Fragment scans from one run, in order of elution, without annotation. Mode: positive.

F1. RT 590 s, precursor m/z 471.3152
80.948:28 87.958:21 161.142:33 204.078:17 226.946:29 233.002:18 233.023:35 233.987:20 234.015:16 235.135:16 236.120:17 294.909:21 320.864:19 330.213:19 337.102:100 338.115:21 358.913:18 378.035:16 468.381:17 468.811:29 469.256:24 469.388:23

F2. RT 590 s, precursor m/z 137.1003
88.095:100 109.076:52 120.054:70 122.085:61

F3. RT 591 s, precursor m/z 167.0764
81.039:2 84.043:8 107.046:3 109.004:3 120.081:2 123.085:2 124.087:100 125.047:3 125.084:16 126.077:4 126.106:3 148.086:4 149.079:4 150.066:3 151.017:3

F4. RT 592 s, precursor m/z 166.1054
81.043:2 81.067:3 83.057:3 97.074:4 107.060:3 121.082:2 123.082:2 124.087:100 125.049:2 125.071:9 125.089:9 126.086:2 148.085:8 149.075:2 149.090:4 150.090:3

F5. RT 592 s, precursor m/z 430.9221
87.976:7 90.976:27 91.978:5 158.962:9 159.964:6 175.147:6 184.878:9 226.916:6 226.951:100 235.966:5 259.882:5 270.947:5 295.118:5 295.896:4 295.936:6 365.133:17 371.173:7 401.183:5 428.305:16 429.234:9 429.283:48 429.371:5

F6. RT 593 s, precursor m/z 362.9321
87.975:5 90.977:61 122.016:6 157.088:5 158.963:58 164.094:5 169.033:6 170.040:5 173.997:9 191.022:8 226.951:100 227.926:5 230.947:9 233.024:5 233.073:5 234.946:5 243.095:5 327.224:5 347.188:6 361.141:11 361.197:6 361.235:9

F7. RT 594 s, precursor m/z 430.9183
90.978:31 92.982:6 101.071:5 147.996:5 158.964:36 161.019:5 184.898:5 216.927:6 226.951:100 260.965:6 270.971:6 294.926:5 298.979:6 311.304:6 361.113:5 362.924:12 365.145:15 428.247:11 428.305:6 429.187:5 429.234:7 429.283:36

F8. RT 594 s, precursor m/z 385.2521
77.060:6 83.089:11 134.990:6 138.064:7 163.988:7 169.033:12 191.011:6 193.996:7 195.974:11 216.925:8 224.983:7 233.026:8 247.078:6 255.115:6 295.180:8 301.182:6 341.158:6 383.095:6 383.129:8 383.196:8 383.276:100 385.252:28

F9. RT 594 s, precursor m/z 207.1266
83.060:14 148.085:6 149.070:14 150.065:15 151.071:5 164.117:5 165.082:12 165.113:49 165.141:9 166.079:4 166.100:12 188.095:11 190.114:9 207.124:100

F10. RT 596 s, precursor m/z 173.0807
87.090:4 113.072:6 114.055:5 130.062:29 173.078:100

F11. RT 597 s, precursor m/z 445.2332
84.084:4 90.976:5 101.063:4 137.055:4 152.961:5 162.999:4 179.065:10 181.126:6 195.973:3 249.104:4 263.956:10 276.980:4 309.027:4 315.101:10 333.118:4 368.223:3 379.242:4 384.028:6 399.231:20 443.203:11 443.333:31 445.237:100

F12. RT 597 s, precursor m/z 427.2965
90.979:14 158.963:6 164.081:3 165.085:4 182.086:4 190.901:7 194.088:3 199.016:3 226.951:21 229.947:5 239.093:4 243.091:3 251.122:5 253.104:4 272.041:4 289.139:3 308.734:5 351.224:4 359.232:4 425.214:13 425.363:3 427.302:100

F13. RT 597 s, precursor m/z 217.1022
80.948:17 90.977:21 108.004:5 119.091:4 134.098:3 139.151:2 146.069:3 148.982:4 163.121:3 172.058:2 175.100:3 177.106:3 217.105:100

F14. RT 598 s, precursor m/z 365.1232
90.976:75 101.068:8 105.030:8 108.089:10 147.045:7 158.962:21 164.075:8 164.145:8 184.895:6 226.949:100 227.061:12 243.097:21 251.126:8 253.136:12 293.140:10 295.090:8 307.176:7 324.271:7 325.843:11 363.126:6 363.174:15 363.244:7

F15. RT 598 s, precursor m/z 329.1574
87.976:6 90.972:7 98.030:6 99.079:4 100.116:5 106.081:8 137.056:5 149.062:8 158.965:9 165.039:7 167.100:5 172.990:8 191.003:5 192.019:5 200.094:5 213.011:5 249.096:5 255.120:5 268.116:6 271.273:5 283.154:5 329.154:100

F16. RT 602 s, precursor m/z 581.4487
87.038:8 165.148:6 170.200:6 195.971:10 223.092:10 251.141:11 297.287:6 299.200:53 300.201:13 326.943:8 327.163:8 327.230:39 328.226:15 413.168:6 429.280:6 444.846:7 475.244:10 578.653:7 579.323:8 579.368:6 579.596:7 581.454:100

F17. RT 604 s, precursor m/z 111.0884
87.989:8 95.070:5 97.012:15 111.091:100

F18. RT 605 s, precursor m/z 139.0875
81.071:21 97.076:61 99.065:32 110.073:29 114.089:23 114.980:23 139.090:100

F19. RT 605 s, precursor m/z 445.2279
137.057:13 158.968:13 167.067:17 168.035:10 195.966:22 209.152:14 226.946:41 239.098:13 242.846:13 259.015:11 315.097:13 357.196:11 365.985:12 380.988:12 389.168:16 390.173:12 399.232:23 403.186:13 405.979:11 442.283:11 443.230:23 443.329:100

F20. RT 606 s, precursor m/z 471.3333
135.004:6 147.018:7 198.955:6 215.074:6 222.121:6 223.097:7 233.018:6 237.018:6 255.054:9 260.017:5 270.027:6 270.981:8 276.952:5 293.130:5 337.106:40 338.107:6 343.197:5 351.015:5 380.920:6 405.241:6 406.873:5 471.330:100

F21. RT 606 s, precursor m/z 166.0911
83.060:4 84.043:3 107.063:3 121.083:2 124.087:100 125.085:9 148.085:7 149.069:3 149.095:3

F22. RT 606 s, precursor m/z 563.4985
113.098:10 132.987:10 158.965:17 169.125:10 190.016:11 226.951:42 261.161:10 263.236:16 282.269:13 328.346:12 337.097:13 437.896:12 458.269:11 492.691:10 515.324:19 560.371:24 560.517:24 560.663:10 561.234:14 561.326:100 561.399:12 561.524:15

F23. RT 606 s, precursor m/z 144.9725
121.966:100 123.965:4 131.961:10

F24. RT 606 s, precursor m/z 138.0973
95.089:93 101.075:100 123.077:74

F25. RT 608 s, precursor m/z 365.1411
90.977:5 121.100:1 158.964:10 163.077:1 170.029:1 182.184:1 195.969:1 213.976:1 226.949:6 230.977:1 241.169:1 243.097:1 252.879:1 253.927:1 296.922:1 305.133:1 315.191:1 319.192:1 343.218:1 347.204:1 363.171:3 365.136:100

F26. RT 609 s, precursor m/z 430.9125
90.977:32 123.044:7 158.963:40 165.094:5 167.104:6 191.024:6 218.922:6 223.090:10 226.913:6 226.951:100 227.946:7 264.956:6 282.283:6 293.177:6 298.351:8 307.191:5 365.148:10 372.144:6 414.983:7 428.308:24 429.232:15 429.279:32

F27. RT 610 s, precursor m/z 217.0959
80.948:88 90.976:100 125.078:43 136.179:48 148.015:37 176.126:21 177.110:31 188.123:23 201.099:36

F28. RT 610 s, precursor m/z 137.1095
79.027:12 91.054:8 95.062:5 119.057:14 137.106:100

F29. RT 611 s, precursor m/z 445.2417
182.049:4 187.048:10 195.975:8 213.981:5 226.952:9 240.975:4 261.152:5 263.962:7 311.930:5 315.097:5 319.136:5 328.088:5 331.943:5 333.174:4 377.000:5 390.170:5 390.347:5 399.230:7 443.130:5 443.257:11 443.336:55 445.235:100

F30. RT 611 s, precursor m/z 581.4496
87.043:58 123.042:34 164.088:25 195.964:28 226.948:75 235.964:34 263.957:100 276.954:35 325.211:37 331.948:42 337.148:24 399.932:35 411.029:28 412.954:24 445.240:28 447.277:26 467.906:23 532.280:34 535.906:28 579.299:39 579.344:27 581.446:67

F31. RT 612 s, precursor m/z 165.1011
84.046:11 85.039:6 94.064:3 109.073:5 113.076:8 123.079:5 123.096:7 124.051:6 124.086:100 125.075:14 147.091:4 148.087:32 150.103:5

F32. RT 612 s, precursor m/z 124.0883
83.060:1 107.061:1 124.086:100

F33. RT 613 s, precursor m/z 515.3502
195.968:32 226.938:8 239.143:7 258.003:7 264.953:8 296.007:8 304.974:8 321.919:11 330.159:8 345.148:6 346.241:7 347.040:10 385.200:9 399.131:7 399.905:7 399.935:12 447.018:12 469.315:15 501.512:9 513.237:8 513.347:9 515.351:100

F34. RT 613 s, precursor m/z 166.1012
83.061:5 84.045:6 109.073:3 122.085:2 124.086:100 125.069:4 125.087:7 148.085:7 166.097:83

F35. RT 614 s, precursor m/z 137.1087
119.062:11 123.093:5 137.107:100

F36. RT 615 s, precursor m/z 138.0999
81.057:5 119.062:5 122.085:5 124.113:3 138.103:100

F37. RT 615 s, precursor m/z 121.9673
79.053:6 82.064:9 91.049:7 98.950:4 121.966:100

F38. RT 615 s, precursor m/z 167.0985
82.025:3 83.059:3 84.044:10 85.047:4 107.058:3 121.075:3 123.937:2 123.998:5 124.086:100 124.851:2 125.086:30 148.091:11 149.068:10 150.067:3 152.007:3 165.038:5 165.115:5

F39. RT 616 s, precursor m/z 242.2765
90.977:100 107.966:52 121.079:32 121.162:27 159.069:24 173.985:30 174.011:23 175.024:21 183.130:22 195.974:28 201.094:29 225.109:22 228.130:22

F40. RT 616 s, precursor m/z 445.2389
156.008:5 209.120:5 226.953:8 228.964:5 244.931:5 255.122:4 287.107:5 298.971:4 315.094:9 330.160:4 341.198:4 377.990:5 389.140:6 389.173:5 399.230:19 399.926:5 442.346:4 442.396:5 443.101:9 443.219:7 443.335:49 445.234:100

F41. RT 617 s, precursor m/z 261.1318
84.061:5 90.977:15 91.983:5 122.078:4 126.016:4 133.064:3 140.068:5 149.053:5 164.093:4 176.973:4 204.101:3 215.046:3 215.999:3 237.871:3 242.179:4 259.121:4 259.169:4 261.128:100

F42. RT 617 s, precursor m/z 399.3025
90.976:100 100.079:65 121.100:54 154.097:54 192.987:38 193.006:48 195.972:38 231.082:46 234.891:65 249.169:44 263.133:38 265.109:58 313.128:40 341.227:38 342.208:42 351.969:44 353.014:42 397.185:79 397.257:38 397.292:96 397.327:52 397.414:42

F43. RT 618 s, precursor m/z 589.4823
143.045:10 147.015:12 197.020:6 209.073:8 226.804:6 226.823:7 235.962:11 260.956:6 297.169:8 300.945:10 324.008:9 369.948:7 415.241:7 455.179:6 499.982:7 581.063:8 586.117:8 586.342:9 586.417:9 587.476:9 587.550:100 589.477:24

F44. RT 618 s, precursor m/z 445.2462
90.978:17 123.043:9 158.965:13 183.073:10 209.033:10 219.104:16 232.037:8 241.018:12 277.140:8 287.144:8 291.119:9 315.096:12 331.939:12 364.932:10 390.176:11 399.235:25 400.245:18 425.932:8 443.188:20 443.228:16 443.276:29 443.331:100

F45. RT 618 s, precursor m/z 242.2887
85.098:5 86.999:8 90.978:16 106.955:8 129.064:6 151.098:7 159.064:6 159.093:6 169.081:7 171.093:7 175.061:7 190.998:6 195.957:5 196.115:9 197.115:6 200.113:5 202.057:7 203.107:7 242.286:100

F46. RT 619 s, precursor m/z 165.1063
80.946:3 83.060:8 107.062:10 120.079:5 123.092:3 124.086:100 125.084:11 126.078:5 129.969:3 148.085:15 149.070:4 165.108:27

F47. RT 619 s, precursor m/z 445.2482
117.089:10 158.966:20 177.090:9 179.103:9 180.070:9 195.965:12 226.954:17 241.029:10 261.096:12 271.147:10 299.067:12 315.095:17 315.957:12 331.947:41 371.934:10 389.170:30 390.175:23 399.942:18 400.994:9 443.163:10 443.259:12 443.332:100

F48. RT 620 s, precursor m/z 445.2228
84.964:8 87.977:8 100.114:11 115.067:11 149.056:12 161.092:9 179.068:9 179.093:11 196.086:11 203.107:9 226.949:9 259.031:12 263.959:16 315.094:13 333.104:11 376.084:13 389.169:18 399.239:15 399.917:12 443.046:9 443.230:22 443.333:100

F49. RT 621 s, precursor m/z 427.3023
90.978:5 101.072:7 137.056:6 158.963:10 159.109:5 181.081:7 191.017:6 197.085:6 225.106:5 226.949:5 233.032:6 239.080:6 257.085:5 293.337:8 299.120:5 311.272:5 357.156:7 374.132:5 409.174:6 425.210:15 425.271:11 427.307:100

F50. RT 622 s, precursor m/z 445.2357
87.977:5 101.070:6 111.082:3 138.061:2 162.187:3 179.068:4 197.015:3 219.143:4 259.032:4 277.134:3 311.868:2 331.942:4 353.228:3 389.173:3 397.253:3 399.234:6 443.191:3 443.233:9 443.289:7 443.332:31 443.433:2 445.233:100

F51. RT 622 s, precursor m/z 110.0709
83.061:20 110.070:100

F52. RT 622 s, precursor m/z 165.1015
84.044:2 85.040:7 105.067:3 106.064:4 107.061:7 121.105:4 123.056:4 123.088:3 124.087:100 125.074:12 125.088:13 138.103:3 147.088:3 148.086:14 149.087:5 150.117:4

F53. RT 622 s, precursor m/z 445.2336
90.978:3 101.073:6 121.099:3 169.076:3 172.956:4 197.067:3 226.953:6 230.992:3 259.029:4 277.010:3 299.327:4 333.949:3 341.188:3 371.231:4 389.163:4 399.234:10 401.069:3 429.331:3 443.218:9 443.281:4 443.334:37 445.240:100

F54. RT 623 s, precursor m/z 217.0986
80.947:100 90.977:85 160.084:19 173.993:30 176.113:32 188.111:30 215.120:43

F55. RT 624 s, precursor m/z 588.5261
99.081:10 101.070:15 195.966:17 216.926:10 226.949:20 228.128:10 275.123:10 298.007:14 321.917:20 331.945:9 368.958:10 384.023:11 399.238:9 436.119:12 453.176:10 494.893:12 541.057:13 582.551:11 585.375:11 585.513:16 586.251:12 588.529:100

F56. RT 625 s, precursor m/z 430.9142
90.977:18 136.047:6 158.961:37 161.037:6 165.085:8 193.074:8 215.092:7 226.950:100 227.951:6 235.963:7 237.902:6 263.955:5 293.050:6 298.998:6 304.223:6 364.992:6 365.129:6 383.017:5 428.304:8 429.145:5 429.223:6 429.288:32

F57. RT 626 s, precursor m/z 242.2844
82.063:7 85.097:7 90.977:8 96.069:5 104.932:7 107.085:8 109.075:5 121.073:6 152.965:12 160.085:5 162.106:10 172.981:7 173.988:19 176.070:8 185.082:7 242.287:100

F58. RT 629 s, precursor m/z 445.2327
141.101:4 152.960:3 158.961:3 179.068:3 184.889:3 191.010:3 197.077:4 209.077:3 226.946:3 239.035:3 254.138:3 259.031:4 326.965:3 331.943:4 345.181:3 387.258:3 400.231:4 409.377:4 443.195:7 443.243:9 443.333:32 445.235:100

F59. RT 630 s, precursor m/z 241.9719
87.980:52 90.967:30 106.949:36 107.966:100 145.079:35 172.059:44 175.954:47 195.968:59 199.174:45 201.078:35 202.121:35 203.137:26 211.092:27 213.139:30 224.125:38 228.106:24

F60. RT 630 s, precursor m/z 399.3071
80.947:3 91.977:4 104.011:10 123.040:3 137.057:4 158.962:5 181.041:4 184.964:3 194.008:4 226.955:6 232.097:5 250.996:4 297.727:4 327.220:5 329.175:4 332.163:4 334.673:4 396.971:4 397.188:11 397.237:4 397.287:5 399.307:100

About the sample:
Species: Homo sapiens
Acquired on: impact
Material: feces
Extract: ethanol-water (9:1)
Time: day 2
Clinical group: healthy
Method: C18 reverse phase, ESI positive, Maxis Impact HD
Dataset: Malawi Legume Study
Tags: Stool, metabolomics
